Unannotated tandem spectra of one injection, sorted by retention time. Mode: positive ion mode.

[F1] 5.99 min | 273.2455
67.052 94
69.068 74
81.067 175
83.083 125
95.083 302
97.062 73
97.098 63
109.098 163
133.097 68
140.153 49
151.144 58
174.020 57
175.142 263
193.153 133
211.162 118
228.166 66
228.189 999
229.174 65

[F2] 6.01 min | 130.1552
50.012 12
57.068 115
74.021 79
74.094 119
77.996 43
84.078 34
87.001 168
88.109 440
113.960 46
130.155 999

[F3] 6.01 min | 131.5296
69.068 45
78.996 59
86.094 999
88.001 726
97.006 285
115.960 154
116.968 36

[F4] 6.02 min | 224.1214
58.064 121
60.079 86
72.935 30
77.036 25
79.052 198
91.051 175
93.067 650
95.046 38
105.041 31
113.960 110
119.046 59
121.061 206
141.954 71
155.970 37
159.964 57
165.050 357
200.967 33
224.121 999

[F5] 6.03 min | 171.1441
51.081 31
55.053 210
72.042 999
73.927 33
83.083 287
89.068 975
100.109 66
111.077 52
125.092 41
171.144 936

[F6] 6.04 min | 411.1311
79.052 60
107.046 999
119.046 36
141.050 62
147.040 32
149.019 35
153.050 76
165.048 34
167.029 83
179.028 179
181.044 45
193.044 164
197.038 45
271.090 40
287.082 187
299.081 133
299.981 32
305.092 51

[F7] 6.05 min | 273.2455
55.053 63
67.052 103
69.068 70
81.067 179
83.083 119
94.932 47
95.083 377
97.098 62
109.098 158
111.077 59
133.097 109
136.002 57
153.161 54
175.143 249
193.153 255
211.163 144
228.189 999
229.172 61

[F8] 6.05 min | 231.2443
57.068 109
58.063 35
58.072 41
62.058 109
71.083 49
72.086 31
213.235 54
231.244 999

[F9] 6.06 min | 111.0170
70.063 63
77.996 26
78.996 46
83.058 38
88.001 999
93.067 34
97.007 486
106.012 27

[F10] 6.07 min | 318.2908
51.012 14
57.068 79
58.064 21
70.063 139
71.083 33
85.098 15
88.073 183
95.083 17
97.062 18
99.041 23
102.088 132
112.081 16
135.922 17
143.038 18
210.248 16
256.255 412
300.279 24
318.290 999

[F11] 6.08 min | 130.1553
57.068 82
70.063 20
74.021 88
74.094 123
77.996 40
81.116 14
84.078 31
87.001 243
88.109 524
112.963 17
113.960 43
130.155 999

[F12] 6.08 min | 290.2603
56.048 86
57.068 80
58.064 58
60.043 18
71.083 37
74.058 87
85.099 10
86.057 12
88.073 310
104.067 8
118.083 64
122.077 64
242.240 364
272.250 15
290.260 999

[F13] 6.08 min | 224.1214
58.064 149
60.079 59
72.935 35
79.052 216
91.051 176
93.067 659
95.046 50
97.966 38
113.960 113
119.045 84
121.061 211
131.970 29
141.954 65
155.970 54
159.964 93
165.049 382
200.966 55
224.121 999

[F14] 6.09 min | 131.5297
69.068 50
78.997 59
86.094 852
88.001 999
97.007 411
115.961 96
116.968 47

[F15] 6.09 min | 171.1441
55.053 253
72.042 937
83.083 272
89.068 861
125.093 36
130.962 40
148.972 53
171.144 999

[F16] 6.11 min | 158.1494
55.933 25
56.048 19
57.068 236
72.935 15
84.078 12
86.094 26
95.083 13
102.052 13
102.088 534
112.109 56
116.103 13
128.947 30
135.941 11
158.149 999

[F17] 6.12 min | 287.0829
51.009 25
71.047 29
91.051 43
107.046 36
119.045 108
147.040 447
167.029 899
287.082 999

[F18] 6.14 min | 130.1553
57.068 95
57.071 15
60.896 13
68.094 14
70.063 16
74.021 69
74.094 84
77.996 54
84.078 47
85.062 26
86.094 23
87.001 208
88.109 524
113.960 37
130.155 999

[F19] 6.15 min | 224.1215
58.064 144
60.079 79
72.935 33
79.052 201
91.051 206
93.067 674
95.046 43
103.051 27
113.960 135
119.046 86
121.061 241
131.970 27
141.955 78
155.970 56
159.964 83
165.050 385
200.965 43
224.121 999

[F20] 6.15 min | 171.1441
55.053 210
72.042 999
83.083 286
89.068 763
125.093 33
130.963 28
148.973 35
171.144 888

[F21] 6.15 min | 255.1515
57.068 223
81.067 58
83.083 69
95.082 119
97.062 50
109.098 236
111.077 80
123.076 55
125.092 117
135.077 59
137.092 99
139.071 155
149.128 111
151.143 174
167.138 92
195.132 999
205.170 60
255.151 177

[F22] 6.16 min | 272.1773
57.068 170
69.068 49
95.083 109
107.082 54
109.098 236
111.041 40
111.077 67
135.112 42
137.092 80
139.071 122
149.128 159
151.143 104
167.138 79
195.132 999
254.204 150
254.240 69
255.151 856
255.178 55

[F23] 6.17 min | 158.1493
55.933 14
57.068 229
95.082 12
102.088 491
112.108 13
116.103 13
128.946 13
158.149 999

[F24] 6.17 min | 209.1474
52.933 12
57.068 240
68.995 36
69.031 12
69.068 33
93.067 22
97.026 15
107.082 25
109.061 18
111.077 37
125.092 53
135.076 40
153.086 128
167.102 30
209.147 999

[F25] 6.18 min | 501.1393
79.052 52
81.031 45
95.046 46
107.046 999
109.025 109
123.040 47
151.034 104
165.013 158
177.013 220
183.023 47
195.023 214
227.063 38
255.057 62
271.051 80
301.061 48
313.061 180
395.100 243
407.099 342

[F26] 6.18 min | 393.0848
70.063 28
76.078 25
93.067 34
104.128 33
107.046 173
121.025 92
165.013 59
227.111 35
287.045 147
299.046 999
299.080 48
304.790 38
393.087 145

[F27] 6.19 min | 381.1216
79.052 22
107.046 999
121.024 24
139.035 169
163.034 191
165.013 20
169.044 33
181.044 392
193.044 37
269.072 22
275.083 97
287.082 363

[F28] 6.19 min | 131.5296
57.933 20
69.068 51
72.078 20
78.997 53
86.094 999
87.001 24
88.001 977
88.109 22
89.112 20
97.007 338
106.012 32
115.960 143
116.968 61

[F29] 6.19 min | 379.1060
55.016 21
79.052 21
91.051 20
107.046 240
137.019 24
141.014 46
147.039 77
153.014 108
165.013 908
183.023 267
191.028 31
259.051 26
273.067 380
285.067 999
379.104 32

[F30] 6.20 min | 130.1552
57.068 81
70.966 15
74.021 77
74.094 106
77.996 50
84.078 35
87.001 207
88.109 446
113.960 40
130.155 999

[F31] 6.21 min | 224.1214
58.064 131
60.079 80
79.052 202
91.051 157
93.067 688
95.046 49
97.966 51
105.041 37
113.960 150
119.046 74
121.061 244
131.970 41
141.954 94
155.970 56
159.964 123
165.049 371
200.966 52
224.121 999

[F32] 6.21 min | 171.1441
55.053 245
72.042 999
83.083 217
83.998 28
89.068 797
148.972 53
171.144 929

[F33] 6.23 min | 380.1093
55.016 46
107.046 250
137.018 51
139.862 64
147.039 74
153.013 123
165.013 999
166.017 295
183.023 224
184.026 140
189.970 61
251.951 50
273.067 188
274.071 259
285.067 380
285.183 53
286.069 649

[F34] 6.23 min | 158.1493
55.933 56
56.048 52
57.068 224
72.935 40
86.094 49
90.890 21
102.088 398
112.108 104
146.957 33
158.149 999

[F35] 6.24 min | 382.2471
56.975 47
81.068 59
107.046 999
108.049 437
139.034 140
163.034 130
164.037 149
165.086 274
181.043 327
182.047 237
203.100 73
276.086 179
287.083 166
288.085 503
301.170 188
319.181 410

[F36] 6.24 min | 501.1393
69.068 58
81.031 67
93.067 64
95.083 77
107.046 999
107.082 64
109.025 110
123.040 65
151.034 115
165.013 226
177.012 241
187.108 57
195.023 204
207.023 79
271.051 73
313.061 125
395.098 269
407.098 438

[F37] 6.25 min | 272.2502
55.053 148
56.048 122
57.068 69
67.052 99
69.068 96
71.083 33
79.052 51
81.067 88
82.063 52
83.083 56
93.067 40
95.083 66
107.082 30
109.098 36
121.097 28
224.230 137
236.230 80
254.240 999

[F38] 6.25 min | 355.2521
67.052 77
81.068 90
93.067 128
95.082 107
105.067 115
107.082 114
119.082 145
133.097 110
145.097 149
147.112 137
159.111 142
185.126 97
187.142 71
199.142 105
213.157 81
229.206 67
259.160 65
355.252 999

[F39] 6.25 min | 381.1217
79.971 29
107.046 999
138.145 25
139.035 220
163.034 142
169.045 65
181.044 376
234.070 24
275.083 105
287.082 368
369.837 31

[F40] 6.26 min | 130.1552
53.932 13
57.068 101
67.052 15
74.021 72
74.094 115
74.980 14
77.996 87
84.078 29
86.094 30
87.001 297
88.109 484
112.963 17
113.960 61
130.155 999

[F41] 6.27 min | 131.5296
69.068 37
78.996 31
86.094 742
88.001 999
89.113 31
97.007 422
106.012 20
115.961 114
116.968 45

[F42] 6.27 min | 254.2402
55.053 121
56.048 169
57.068 65
67.052 150
69.068 84
79.051 65
81.068 108
83.083 60
93.067 67
103.067 55
121.097 61
135.114 65
173.046 58
182.138 53
208.136 51
224.229 131
236.230 91
254.240 999

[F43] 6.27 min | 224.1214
56.941 45
58.064 136
60.079 91
72.935 35
79.052 273
91.051 171
93.067 759
95.046 40
97.966 38
105.042 33
113.960 195
119.046 103
121.061 255
141.954 105
159.964 96
165.049 404
200.966 43
224.121 999

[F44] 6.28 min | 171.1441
55.053 207
72.042 999
79.052 50
83.083 302
89.068 951
91.110 29
107.082 38
171.144 985

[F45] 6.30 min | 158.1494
55.933 79
56.048 73
57.068 148
69.068 35
86.094 89
95.083 43
102.052 52
102.088 485
112.109 126
135.941 41
158.149 999

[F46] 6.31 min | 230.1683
57.068 999
58.063 136
69.068 43
72.940 26
99.078 81
115.072 38
121.969 62
127.072 29
129.087 40
141.087 202
147.947 27
195.132 52
212.231 32
213.142 270

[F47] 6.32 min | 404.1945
55.053 28
57.032 36
67.052 38
69.031 132
79.052 38
81.031 22
81.067 26
83.047 59
85.026 34
91.051 29
93.067 210
95.046 27
105.067 999
113.056 24
121.061 409
129.051 45
147.061 50
387.167 28

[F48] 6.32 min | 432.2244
69.031 113
79.052 25
81.068 28
83.047 32
85.026 37
93.067 86
97.062 23
105.067 999
111.041 39
119.046 34
121.061 245
129.051 25
147.060 50
147.892 21
267.115 38
387.168 74

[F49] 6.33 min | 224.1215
58.064 128
60.079 66
72.935 41
79.052 237
91.051 196
93.067 666
95.046 36
97.966 56
105.042 43
113.960 157
119.046 81
121.061 185
141.954 106
155.970 49
159.964 99
165.049 323
200.967 66
224.121 999

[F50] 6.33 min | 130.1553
52.917 12
56.934 15
57.068 91
68.955 15
74.021 72
74.094 116
77.996 23
84.078 36
85.062 15
86.094 24
87.001 222
88.109 455
113.960 47
114.128 16
130.155 999

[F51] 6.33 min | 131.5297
69.068 42
78.996 53
86.094 970
87.001 36
88.002 999
89.112 24
97.007 443
100.011 21
115.961 161
116.968 69

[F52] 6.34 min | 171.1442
55.053 235
72.042 999
83.083 263
89.068 924
89.937 38
111.078 33
127.899 35
148.972 67
171.144 976

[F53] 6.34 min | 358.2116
57.068 999
81.067 79
95.046 70
109.061 88
137.056 139
149.092 79
155.065 61
165.123 58
175.106 82
193.115 68
221.111 171
239.120 325
249.178 122
267.187 208
277.172 274
295.182 531
325.978 60
338.805 54

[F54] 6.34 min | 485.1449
69.068 42
79.052 36
91.051 31
107.046 79
107.082 42
109.026 33
119.082 38
141.014 36
153.014 78
165.013 999
183.023 301
213.085 182
273.067 98
285.067 591
304.858 33
379.105 42
442.695 31
465.128 30

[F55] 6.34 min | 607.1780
61.028 51
91.052 76
107.046 999
109.025 92
119.045 61
123.041 82
151.034 95
165.013 203
177.013 202
195.023 340
213.084 349
301.062 122
313.060 238
365.092 75
379.425 55
395.099 158
407.100 398
533.706 63

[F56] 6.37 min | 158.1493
55.933 107
56.048 97
57.068 225
59.928 42
69.068 59
70.063 58
86.094 138
102.088 492
107.947 62
112.109 233
117.956 65
128.948 65
158.149 999

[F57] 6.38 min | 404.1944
55.053 27
57.032 27
67.052 25
69.031 134
71.047 21
79.052 36
83.046 55
85.026 35
93.067 200
95.083 26
105.067 999
111.040 39
121.061 405
129.051 55
147.061 56
267.114 33
273.020 22
387.167 24

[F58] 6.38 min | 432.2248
69.031 75
71.011 30
79.052 30
83.046 47
93.067 120
99.077 37
105.067 999
121.061 216
147.061 40
326.980 39
387.168 90
391.688 34

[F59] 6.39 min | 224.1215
56.941 43
58.064 155
60.079 99
79.052 232
91.051 188
93.067 639
95.046 41
97.965 44
105.041 42
113.960 185
119.046 75
121.061 245
141.954 94
155.970 54
159.964 134
165.049 367
200.966 53
224.121 999

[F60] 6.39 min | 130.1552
57.068 70
74.021 59
74.094 129
77.996 56
84.078 50
86.004 17
86.094 27
87.001 291
88.109 478
96.006 19
113.960 67
130.155 999

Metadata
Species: Mus musculus
Acquired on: Q Exactive
Title: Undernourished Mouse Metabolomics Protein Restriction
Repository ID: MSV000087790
